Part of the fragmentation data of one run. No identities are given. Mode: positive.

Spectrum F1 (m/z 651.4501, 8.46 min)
n	m/z	Int.
1	649.4270	100
2	651.4485	73
3	273.1770	36
4	322.1787	36
5	360.3226	33
6	527.2990	30
7	648.5168	30
8	329.2477	29
9	327.1648	29
10	367.2498	29
11	273.2559	28
12	125.0949	27
13	166.0840	27
14	378.2880	27
15	491.3330	27
16	137.0915	27
17	134.0892	26
18	378.2571	26
19	475.3507	26
20	251.2314	26
21	283.1664	26
22	256.2314	25
23	629.4670	25
24	341.3420	24
25	397.2529	24
26	421.1450	24
27	155.1984	23
28	607.0664	23
29	631.4137	23
30	138.8498	22
31	395.2071	22
32	396.2115	22
33	589.4410	22
34	648.5765	22
35	534.3248	21
36	573.4204	21

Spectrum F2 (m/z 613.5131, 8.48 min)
n	m/z	Int.
1	329.2437	100
2	133.0862	55
3	607.4434	47
4	597.5587	34
5	177.1139	30
6	472.7841	29
7	607.9376	29
8	606.9441	28
9	330.2438	28
10	599.5761	28
11	221.1373	24
12	266.2882	21
13	124.0809	21
14	342.4006	21
15	609.4296	21
16	221.0439	20
17	338.2017	19
18	89.0555	18
19	237.2278	18
20	575.4703	18
21	153.1251	17
22	156.1062	17
23	166.1302	17
24	331.3021	17
25	481.3071	16
26	355.7975	16
27	383.2689	16
28	169.2036	16
29	331.2428	15
30	148.0100	14
31	189.0933	14
32	537.4127	14
33	606.5963	14
34	117.0905	14
35	596.5085	14
36	608.4533	14

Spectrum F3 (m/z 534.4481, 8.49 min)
n	m/z	Int.
1	531.3535	100
2	284.8146	79
3	532.3722	79
4	291.1025	72
5	534.4497	64
6	519.6036	62
7	528.3952	60
8	532.2865	60
9	133.0851	59
10	145.1004	58
11	403.1825	58
12	347.1482	57
13	291.0720	56
14	349.1727	56
15	516.3280	55
16	237.1421	51
17	390.2629	51
18	494.2014	51
19	341.3200	49
20	468.2779	49
21	519.3725	48
22	350.1764	47
23	416.9657	46
24	504.3198	46
25	252.8726	44
26	271.1044	44
27	475.4114	44
28	493.4239	44
29	139.1123	43
30	515.3368	43
31	280.2669	42
32	460.2680	41
33	514.3649	41
34	350.1281	38
35	343.3208	37
36	493.1987	35

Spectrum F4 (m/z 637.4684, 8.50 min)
n	m/z	Int.
1	637.4625	100
2	628.9562	89
3	629.4606	83
4	133.0874	71
5	629.9545	61
6	177.1138	48
7	221.1387	44
8	377.2132	43
9	566.4173	38
10	166.0867	36
11	102.0674	36
12	629.0637	34
13	97.1042	34
14	124.0822	34
15	254.1547	34
16	134.0893	33
17	205.0759	33
18	503.3028	33
19	131.0724	32
20	283.1700	32
21	207.7893	31
22	402.2931	31
23	117.1028	30
24	272.3006	30
25	197.1209	29
26	461.2711	29
27	631.4222	29
28	632.4236	29
29	232.1271	29
30	355.7902	29
31	284.8551	28
32	329.2431	28
33	519.3911	28
34	190.1172	28
35	298.1729	28
36	371.2382	28

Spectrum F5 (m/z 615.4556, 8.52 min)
n	m/z	Int.
1	615.4582	100
2	144.0823	62
3	606.9394	57
4	133.0878	56
5	609.4180	47
6	607.9485	32
7	232.1242	31
8	164.1047	30
9	399.8211	30
10	607.4326	29
11	355.7904	28
12	188.1053	28
13	289.1627	28
14	135.1019	28
15	102.0674	27
16	581.4572	27
17	335.7498	26
18	378.8145	26
19	609.9279	26
20	221.1506	26
21	168.1221	25
22	181.8759	25
23	333.7785	25
24	461.2799	24
25	97.1002	23
26	320.6787	23
27	449.3208	23
28	111.1167	23
29	411.3792	23
30	421.3618	23
31	608.4457	23
32	177.1099	23
33	435.9062	23
34	243.1774	22
35	345.2282	22
36	261.1203	21

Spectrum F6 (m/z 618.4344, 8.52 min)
n	m/z	Int.
1	618.4273	100
2	133.0888	52
3	607.4525	49
4	615.9553	37
5	177.1130	36
6	295.6998	35
7	89.0608	33
8	142.0967	32
9	298.6772	32
10	265.1678	31
11	254.1358	30
12	521.3594	30
13	443.3923	29
14	183.2081	28
15	380.2901	28
16	472.3395	27
17	333.1831	26
18	125.1329	26
19	221.1358	26
20	287.1784	26
21	598.5648	26
22	606.3914	25
23	99.1166	25
24	336.7596	24
25	340.7184	24
26	609.4232	24
27	508.2925	23
28	610.4221	23
29	598.6232	22
30	469.3416	22
31	480.8020	22
32	241.2098	21
33	437.2436	21
34	582.3299	21
35	386.3735	21

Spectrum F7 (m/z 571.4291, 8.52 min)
n	m/z	Int.
1	563.4086	100
2	563.9246	93
3	133.0860	92
4	562.9186	77
5	165.9946	74
6	566.3892	62
7	230.1597	60
8	428.7554	57
9	565.3879	57
10	339.7760	55
11	355.7904	54
12	155.0996	53
13	243.1619	52
14	243.0875	52
15	428.2722	52
16	453.3473	51
17	79.0141	49
18	294.2146	49
19	232.1363	48
20	399.8091	48
21	554.8998	48
22	386.3735	48
23	204.1831	47
24	565.8973	47
25	534.3990	46
26	569.4335	46
27	89.0581	45
28	242.2699	44
29	449.3731	44
30	298.1628	43
31	385.3662	43
32	554.4010	43
33	252.8729	43
34	169.1961	42
35	393.2065	42
36	400.3181	42

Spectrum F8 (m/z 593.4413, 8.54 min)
n	m/z	Int.
1	593.4463	100
2	177.1108	64
3	232.1280	62
4	133.0851	52
5	584.9259	50
6	587.3981	44
7	221.1380	41
8	117.0896	40
9	587.9074	32
10	585.4270	31
11	83.0854	28
12	142.1677	27
13	549.2708	26
14	298.1660	25
15	102.0635	24
16	166.0919	24
17	474.8702	23
18	584.8605	23
19	183.2080	22
20	402.2932	22
21	411.3709	22
22	450.2752	22
23	219.1242	22
24	384.2583	22
25	117.0508	21
26	284.1845	21
27	355.7940	21
28	124.0788	21
29	591.4341	21
30	85.1034	20
31	109.0994	20
32	337.2631	20
33	380.7824	19
34	188.1025	19
35	515.3983	18
36	551.2947	18

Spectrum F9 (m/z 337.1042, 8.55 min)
n	m/z	Int.
1	337.1048	100
2	303.1711	41
3	133.0990	33
4	190.0679	32
5	237.0964	32
6	89.0602	27
7	269.8557	27
8	202.8982	11

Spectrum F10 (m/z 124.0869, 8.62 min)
n	m/z	Int.
1	124.0873	100
2	78.9735	16

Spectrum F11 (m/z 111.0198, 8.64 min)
n	m/z	Int.
1	100.0072	100

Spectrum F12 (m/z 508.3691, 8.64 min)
n	m/z	Int.
1	89.0602	100
2	499.3494	71
3	373.2169	52
4	318.2039	43
5	276.1535	42
6	166.0893	39
7	292.9610	36
8	125.1350	35
9	164.1072	33
10	497.3745	33
11	184.8938	32
12	437.2933	32
13	232.1289	32
14	298.3549	32
15	356.3041	32
16	188.1038	31
17	219.9401	31
18	268.8476	31
19	469.3457	29
20	133.0875	28
21	467.3495	28
22	177.1165	26
23	407.4010	25
24	217.1424	25
25	488.3680	24
26	134.0870	24
27	151.0927	24
28	451.3684	24
29	496.8884	23
30	422.8810	23
31	261.1523	22
32	404.9290	22
33	463.4084	22
34	333.1859	21
35	341.3460	21
36	417.3964	21

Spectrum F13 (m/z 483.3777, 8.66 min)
n	m/z	Int.
1	340.2067	100
2	211.1319	90
3	133.0859	81
4	89.0601	62
5	340.7108	62
6	474.8513	58
7	124.0818	51
8	199.1235	47
9	298.1625	46
10	99.0434	44
11	102.0633	44
12	348.7189	44
13	232.1269	41
14	114.8758	41
15	177.1106	39
16	353.2262	39
17	176.1112	38
18	123.0975	37
19	351.1930	36
20	473.8049	36
21	466.3829	35
22	477.3385	35
23	90.0610	35
24	101.0632	35
25	175.1225	35
26	267.1552	35
27	164.9205	34
28	221.1475	34
29	475.3524	34
30	475.8544	34
31	263.1381	34
32	394.3541	34
33	455.8392	33
34	479.8866	33
35	166.0872	32
36	304.1409	31

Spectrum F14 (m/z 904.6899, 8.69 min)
n	m/z	Int.
1	904.6906	100
2	117.0916	44
3	177.1137	35
4	111.1165	34
5	113.1331	29
6	887.6492	25
7	133.0854	22
8	184.8880	22
9	263.2347	22
10	347.8997	22
11	317.9253	21
12	123.1173	20
13	227.1234	20
14	622.4791	20
15	826.9258	20
16	563.1334	20
17	131.0678	19
18	665.9666	19
19	161.1183	18
20	349.2285	18
21	413.2880	18
22	902.6539	18
23	865.6293	18
24	309.2794	17
25	175.0956	17
26	517.3765	17
27	432.7735	17
28	481.8524	17
29	871.6464	17
30	884.5767	17
31	211.0976	16
32	488.7234	16
33	736.6244	16
34	886.4874	16
35	492.7000	16
36	647.3935	16

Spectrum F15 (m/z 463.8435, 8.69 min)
n	m/z	Int.
1	318.1947	100
2	197.1095	61
3	428.3474	56
4	333.7708	51
5	80.9465	50
6	200.9545	50
7	330.1886	50
8	183.2105	49
9	222.1359	48
10	285.8354	46
11	226.9586	46
12	413.7529	45
13	239.1515	44
14	266.9764	43
15	166.0943	43
16	181.9427	41
17	421.3612	41
18	447.1376	40
19	141.1030	39
20	267.2168	39
21	444.3843	39
22	329.6866	38
23	329.1923	37
24	427.2455	37
25	89.0563	36
26	82.9875	35
27	281.8800	35
28	361.3195	35
29	149.1319	34
30	191.1051	34
31	158.9630	33
32	453.3340	32
33	107.9706	31
34	349.3250	31
35	446.3855	29
36	423.2690	28

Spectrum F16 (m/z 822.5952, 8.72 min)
n	m/z	Int.
1	822.5954	100
2	819.6505	20
3	818.6465	16
4	99.0808	11
5	417.2577	10
6	125.1304	10
7	677.4191	10
8	355.2124	10
9	369.7912	10
10	347.1731	9
11	239.1636	9
12	461.2021	9
13	515.3759	9
14	820.2100	9
15	819.5558	9
16	375.1971	9
17	327.2005	8
18	444.7235	8
19	487.3354	8
20	820.5737	8
21	561.4690	8
22	80.9464	8
23	774.5493	8
24	690.9907	8
25	716.5566	8
26	321.1303	7
27	567.2305	7
28	338.3440	7
29	777.4677	7
30	284.8178	7
31	531.4013	7
32	185.1123	7
33	449.9202	7
34	487.7831	7
35	504.6588	7
36	704.5438	7

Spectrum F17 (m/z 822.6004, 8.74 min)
n	m/z	Int.
1	368.7450	100
2	822.6000	99
3	355.2953	85
4	403.2266	68
5	209.1140	63
6	124.0964	56
7	158.9631	56
8	161.1335	53
9	301.7881	53
10	820.4905	53
11	681.4307	52
12	607.1060	48
13	423.1793	47
14	820.5511	47
15	618.4586	46
16	820.3368	46
17	548.5302	45
18	657.4680	45
19	754.5700	44
20	284.2581	43
21	395.3615	43
22	483.2764	43
23	382.7672	40
24	755.5587	40
25	284.1107	39
26	266.8824	38
27	818.6604	38
28	433.3488	37
29	470.3410	37
30	414.2668	36
31	524.6505	36
32	710.4033	35
33	361.8906	34
34	621.7208	34
35	662.3244	34
36	329.2358	33

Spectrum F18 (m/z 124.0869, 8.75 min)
n	m/z	Int.
1	124.0890	100
2	101.9168	25

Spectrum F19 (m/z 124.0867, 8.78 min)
n	m/z	Int.
1	124.0860	100
2	123.9613	14

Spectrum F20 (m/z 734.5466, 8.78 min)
n	m/z	Int.
1	734.5488	100
2	175.1350	65
3	261.1296	52
4	177.1149	50
5	191.1299	46
6	184.8988	44
7	109.0661	40
8	138.1362	40
9	132.9934	39
10	479.4075	39
11	696.4155	38
12	90.9726	37
13	366.1573	37
14	446.7762	37
15	107.0842	35
16	107.9644	35
17	457.2152	34
18	462.8006	34
19	441.8275	33
20	292.2195	33
21	652.9338	32
22	731.4758	32
23	153.1300	31
24	283.2601	31
25	284.8180	31
26	299.1931	31
27	650.9999	31
28	115.1124	30
29	184.8799	30
30	679.5012	30
31	358.7697	29
32	191.0941	28
33	273.1343	27
34	287.8690	27
35	471.8293	27
36	715.6368	27

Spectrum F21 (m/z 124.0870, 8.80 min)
n	m/z	Int.
1	124.0870	100
2	123.9990	16
3	123.1019	6
4	124.0344	5

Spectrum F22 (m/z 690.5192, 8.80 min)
n	m/z	Int.
1	690.5205	100
2	263.1478	19
3	133.0623	17
4	563.4311	16
5	443.2622	15
6	688.4330	14
7	171.1227	14
8	183.2080	14
9	687.4792	14
10	476.7347	14
11	140.0659	13
12	688.6838	13
13	259.0363	13
14	265.1639	13
15	299.1313	13
16	322.9359	12
17	688.5378	12
18	531.7229	12
19	227.1236	12
20	352.8938	12
21	356.1915	12
22	447.7098	11
23	456.8245	11
24	365.2034	11
25	565.6463	11
26	565.4336	11
27	603.3549	11
28	395.6501	10
29	519.4045	10
30	636.4376	10
31	670.6282	10
32	139.0608	10
33	329.3116	10
34	384.8625	9
35	488.3635	9
36	651.5583	9

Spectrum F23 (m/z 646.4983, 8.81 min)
n	m/z	Int.
1	646.4941	100
2	141.1621	13
3	266.8434	12
4	360.7457	12
5	89.0545	11
6	218.1307	11
7	476.0535	11
8	487.4150	11
9	272.1924	10
10	186.1255	10
11	215.1462	10
12	427.3691	10
13	561.3992	10
14	286.2155	10
15	167.0617	9
16	642.4213	9
17	80.9501	9
18	389.2506	9
19	475.2904	9
20	217.1453	9
21	462.8436	9
22	644.5247	9
23	115.0741	9
24	108.0885	9
25	584.7499	9
26	355.1342	8
27	243.2207	8
28	314.2005	8
29	349.2658	8
30	376.8784	8
31	507.3336	8
32	643.4899	8
33	175.1339	8
34	513.3918	8
35	611.4634	8
36	449.2970	7

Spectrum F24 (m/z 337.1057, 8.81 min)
n	m/z	Int.
1	337.1067	100
2	90.9764	45
3	177.1614	45
4	158.9631	40
5	100.0768	39
6	330.1635	32
7	109.0600	25
8	321.3089	25
9	291.9479	24
10	163.9035	22
11	319.2952	22
12	201.8603	16
13	163.9467	4

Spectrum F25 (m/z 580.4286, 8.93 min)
n	m/z	Int.
1	173.1541	100
2	115.1118	92
3	580.4228	78
4	214.1514	55
5	269.7166	55
6	81.0289	51
7	117.0574	36
8	298.7379	33
9	301.2137	33
10	521.4003	31
11	273.2004	30
12	117.0893	29
13	571.4232	29
14	473.3598	28
15	268.2548	28
16	272.2036	28
17	365.3481	28
18	175.1329	27
19	570.4675	27
20	327.7723	26
21	568.9411	26
22	243.1741	26
23	336.7743	26
24	365.2834	26
25	429.3155	26
26	165.0918	25
27	216.9315	25
28	410.7464	25
29	357.2806	25
30	369.2608	25
31	571.9119	25
32	423.3556	24
33	157.1264	24
34	232.1971	24
35	311.2271	24
36	483.3729	24

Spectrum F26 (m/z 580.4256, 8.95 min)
n	m/z	Int.
1	115.1093	100
2	173.1544	74
3	214.1537	56
4	185.1386	51
5	243.1814	40
6	272.6995	40
7	81.0301	33
8	175.1335	31
9	578.4598	29
10	330.2406	28
11	126.1044	24
12	233.1748	23
13	580.4296	23
14	299.2530	21
15	315.2129	20
16	272.1956	19
17	186.1230	19
18	291.2104	19
19	102.1016	18
20	118.0920	18
21	423.3434	18
22	215.1545	17
23	569.4293	17
24	175.1616	17
25	301.2100	17
26	514.7896	17
27	578.9195	17
28	270.2253	17
29	561.3667	17
30	331.2158	16
31	542.4994	16
32	568.9448	16
33	252.1938	15

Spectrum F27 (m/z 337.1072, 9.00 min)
n	m/z	Int.
1	337.1073	100
2	268.1604	32
3	190.9049	32
4	252.9267	27
5	237.2282	24

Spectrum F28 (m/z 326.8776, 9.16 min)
n	m/z	Int.
1	90.9746	100
2	264.8987	62
3	278.8646	49
4	242.9109	43
5	158.9646	42
6	190.0187	40
7	310.3085	33
8	285.0834	31
9	258.9308	30
10	325.2694	29
11	244.8978	27
12	290.8282	26
13	282.2710	23
14	325.1942	22
15	251.9065	16

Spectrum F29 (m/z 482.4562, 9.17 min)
n	m/z	Int.
1	264.2691	100
2	464.4385	54
3	252.2643	42
4	465.4528	24
5	265.2725	21
6	480.3982	18
7	163.9061	18
8	465.4994	17
9	265.1382	17
10	140.0684	17
11	282.3011	17
12	441.2981	17
13	161.0176	15
14	236.2371	15
15	285.0029	15
16	445.8865	15
17	121.1030	14
18	184.8856	14
19	254.2436	14
20	435.3627	14
21	446.4366	14
22	267.0352	13
23	253.2746	13
24	328.9404	13
25	302.8010	13
26	466.4340	13
27	148.9355	12
28	96.9221	12
29	441.8741	12
30	475.7156	12
31	180.8666	12
32	283.2978	12
33	464.5177	12
34	449.0698	11
35	336.7742	10
36	97.0631	9

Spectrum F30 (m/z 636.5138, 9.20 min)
n	m/z	Int.
1	413.3719	100
2	395.3706	96
3	583.4658	96
4	187.1441	77
5	214.1561	76
6	327.3055	63
7	184.8883	57
8	302.2133	54
9	137.1057	53
10	284.8298	53
11	468.7485	52
12	138.1365	51
13	209.1040	51
14	232.1939	50
15	124.0434	50
16	142.9464	50
17	592.6751	50
18	206.1621	49
19	277.1742	49
20	213.1682	47
21	285.2547	46
22	577.4854	46
23	619.5324	46
24	571.4581	45
25	633.5344	45
26	634.5856	45
27	167.1132	44
28	337.1757	44
29	229.2017	43
30	396.3783	42
31	633.4752	42
32	189.1073	41
33	231.1379	41
34	241.1944	40
35	343.2072	39
36	505.3389	39

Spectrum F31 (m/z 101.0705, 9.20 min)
n	m/z	Int.
1	101.0743	100
2	101.5359	19

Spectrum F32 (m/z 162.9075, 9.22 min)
n	m/z	Int.
1	144.9832	100
2	121.9554	65
3	139.9624	64
4	117.9775	57
5	129.8712	53
6	162.9081	53
7	135.9673	18

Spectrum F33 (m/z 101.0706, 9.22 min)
n	m/z	Int.
1	101.0702	100

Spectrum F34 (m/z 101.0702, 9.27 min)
n	m/z	Int.
1	101.0711	100
2	93.9912	39
3	98.0054	31
4	99.4850	18

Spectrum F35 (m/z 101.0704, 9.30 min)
n	m/z	Int.
1	101.0712	100
2	92.5073	38

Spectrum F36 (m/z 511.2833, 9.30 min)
n	m/z	Int.
1	142.9392	100
2	238.8996	50
3	186.9264	47
4	190.0240	47
5	282.8288	45
6	465.3971	45
7	508.5656	45
8	177.0344	43
9	80.9430	43
10	458.9769	40
11	381.3606	38
12	242.8487	37
13	315.9896	36
14	263.2736	35
15	91.9804	34
16	355.8089	34
17	491.3509	31
18	139.1100	31
19	160.9494	31
20	301.8019	30
21	481.8266	30
22	305.8665	29
23	310.3328	29
24	195.1441	28
25	291.1095	28
26	388.8546	28
27	463.8149	28
28	426.8144	27
29	496.4758	27
30	172.1201	26
31	280.9131	26
32	408.8225	26
33	507.6112	25
34	190.8855	24
35	320.8600	24
36	404.1373	24

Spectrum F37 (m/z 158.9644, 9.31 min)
n	m/z	Int.
1	90.9760	100
2	117.9676	28
3	130.0708	27
4	158.9657	16

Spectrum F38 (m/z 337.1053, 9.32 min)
n	m/z	Int.
1	337.1004	100
2	132.9867	33
3	200.9464	32
4	108.9397	30
5	184.8910	30
6	101.0577	28
7	214.1706	22
8	225.2163	22
9	208.9229	21
10	227.8883	20
11	231.1348	20

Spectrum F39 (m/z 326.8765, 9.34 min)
n	m/z	Int.
1	90.9762	100
2	158.9626	63
3	279.9199	54
4	281.9067	53
5	145.1268	38
6	185.0800	32
7	325.2290	30
8	234.9157	27
9	280.8496	27
10	188.9130	25
11	283.1698	25
12	302.9286	25
13	276.8694	20
14	311.1877	19
15	309.2201	18
16	264.8272	16
17	309.2620	8
18	323.6541	3

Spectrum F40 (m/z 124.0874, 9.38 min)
n	m/z	Int.
1	124.0863	100
2	123.9656	25
3	123.0885	10
4	124.0409	9

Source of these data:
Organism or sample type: Homo sapiens
Instrument: maXis
Sample: time: week 6.5; treatment: common beauty products applied; method: C18 positive ESI, maXis Q-TOF; material: skin swab, Foot; clinical group: healthy
Data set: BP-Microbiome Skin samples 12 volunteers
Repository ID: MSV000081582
